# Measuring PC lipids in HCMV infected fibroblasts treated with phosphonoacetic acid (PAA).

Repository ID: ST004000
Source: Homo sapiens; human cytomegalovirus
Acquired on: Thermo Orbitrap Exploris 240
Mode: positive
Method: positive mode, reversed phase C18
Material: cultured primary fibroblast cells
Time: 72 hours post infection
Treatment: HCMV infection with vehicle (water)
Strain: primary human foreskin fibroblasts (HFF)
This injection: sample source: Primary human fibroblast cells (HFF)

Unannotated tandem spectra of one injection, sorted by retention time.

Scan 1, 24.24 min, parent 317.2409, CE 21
# +++ (> 30 %)
54.897	102.128	111.097	206.006
# ++ (5–30 %)
171.979

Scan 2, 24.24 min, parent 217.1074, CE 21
# +++ (> 30 %)
217.106
# ++ (5–30 %)
54.069	71.017	80.047	87.942	101.063	155.070	173.081

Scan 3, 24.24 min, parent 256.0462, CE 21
# +++ (> 30 %)
194.009	256.046
# ++ (5–30 %)
57.977	65.918	186.203	204.839

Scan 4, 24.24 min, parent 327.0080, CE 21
# +++ (> 30 %)
62.986	67.518	72.567	76.623	78.285	81.315	148.528	205.627	229.326

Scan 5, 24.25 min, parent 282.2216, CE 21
# +++ (> 30 %)
203.086	282.222
# ++ (5–30 %)
85.982	86.047	171.997	213.899

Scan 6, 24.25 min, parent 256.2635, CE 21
# +++ (> 30 %)
256.263
# ++ (5–30 %)
194.009
# + (≤ 5 %)
69.061	93.130	95.087	127.033	131.120	138.874	199.075

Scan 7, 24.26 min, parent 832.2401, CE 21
# +++ (> 30 %)
203.085	355.070	832.240
# ++ (5–30 %)
221.085	225.043	238.110	239.095	281.052	299.062	359.029	415.036	429.088	691.146
# + (≤ 5 %)
109.904	294.251	386.728	828.296

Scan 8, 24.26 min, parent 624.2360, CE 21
# +++ (> 30 %)
202.077	624.237
# ++ (5–30 %)
71.919	155.199	221.084	239.095	369.123	392.919

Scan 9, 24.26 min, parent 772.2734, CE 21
# +++ (> 30 %)
202.078	203.082	221.085
# ++ (5–30 %)
200.189	232.991	234.982	261.321	267.995	319.138	375.182	453.928	533.155	616.062	772.274

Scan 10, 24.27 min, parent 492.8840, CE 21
# +++ (> 30 %)
102.128	158.964	202.078	492.885
# ++ (5–30 %)
53.990	88.009	201.036	244.146	314.811	458.354

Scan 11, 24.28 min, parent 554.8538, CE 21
# +++ (> 30 %)
202.078
# ++ (5–30 %)
78.066	118.921	127.908	202.052	203.085	414.005	434.745

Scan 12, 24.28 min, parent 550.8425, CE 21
# +++ (> 30 %)
202.077
# ++ (5–30 %)
77.102	80.948	88.065	236.031	439.946

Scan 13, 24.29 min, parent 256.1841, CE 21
# +++ (> 30 %)
256.184
# ++ (5–30 %)
194.009	202.078
# + (≤ 5 %)
58.976	130.056

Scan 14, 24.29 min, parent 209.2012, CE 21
# +++ (> 30 %)
209.201
# ++ (5–30 %)
202.077
# + (≤ 5 %)
125.073	128.980	186.896	189.905	203.084

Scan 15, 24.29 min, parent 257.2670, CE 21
# +++ (> 30 %)
202.078	257.267
# ++ (5–30 %)
92.090	107.890	203.082	211.039	219.207

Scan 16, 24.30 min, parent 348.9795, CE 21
# +++ (> 30 %)
202.078
# ++ (5–30 %)
63.019	253.730	307.704

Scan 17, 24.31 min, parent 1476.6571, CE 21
# +++ (> 30 %)
213.880	305.798	464.009	708.100	748.644	766.340

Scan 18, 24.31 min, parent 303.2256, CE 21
# +++ (> 30 %)
59.499	63.771	76.161	80.592	84.857	95.606	102.128	104.316	105.541	115.703	204.764	217.898

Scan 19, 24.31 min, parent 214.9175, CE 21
# +++ (> 30 %)
74.097	154.159	155.062	162.868	177.877	214.917

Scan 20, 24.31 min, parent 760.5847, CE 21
# +++ (> 30 %)
149.045	281.052	299.061	300.063	361.027	505.106	760.587
# ++ (5–30 %)
167.056	221.085	282.051	301.059	324.752	355.072	359.028	359.344	417.037	430.090	504.111	545.387	565.068	707.127	728.828

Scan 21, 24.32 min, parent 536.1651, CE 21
# +++ (> 30 %)
122.839	147.077	147.125	190.139	194.120	208.862	253.021	259.869	299.062	302.894	417.497	536.165

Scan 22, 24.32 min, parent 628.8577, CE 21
# +++ (> 30 %)
203.085
# ++ (5–30 %)
158.964	289.160	492.885

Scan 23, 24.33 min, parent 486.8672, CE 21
# +++ (> 30 %)
107.038	124.993	134.021	211.886	232.068	329.933	337.384	468.023

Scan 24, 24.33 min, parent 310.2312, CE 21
# +++ (> 30 %)
207.186	310.231
# ++ (5–30 %)
50.964	55.979	101.091	149.168	200.081

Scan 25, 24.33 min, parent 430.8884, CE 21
# +++ (> 30 %)
98.984	101.138	106.855	158.964	172.137	188.931	195.248	224.187	261.203	307.951	430.887

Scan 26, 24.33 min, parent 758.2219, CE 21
# +++ (> 30 %)
758.221
# ++ (5–30 %)
149.045	203.085	221.084	225.043	281.051	299.062	341.018	355.069	359.029	415.037	429.087	503.108
# + (≤ 5 %)
167.055	223.064	239.096	344.978	586.888	637.569

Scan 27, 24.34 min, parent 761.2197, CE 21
# +++ (> 30 %)
184.074	761.220
# ++ (5–30 %)
263.119	281.051	301.062	730.104	755.608

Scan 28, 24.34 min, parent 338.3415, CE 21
# +++ (> 30 %)
338.341
# ++ (5–30 %)
64.076	246.745	263.255	266.154	292.014

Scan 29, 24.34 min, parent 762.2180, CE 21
# +++ (> 30 %)
203.085	762.219
# ++ (5–30 %)
81.068	88.115	92.118	250.159	644.658

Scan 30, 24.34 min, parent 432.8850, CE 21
# +++ (> 30 %)
89.974	119.923	265.093	324.071	432.884
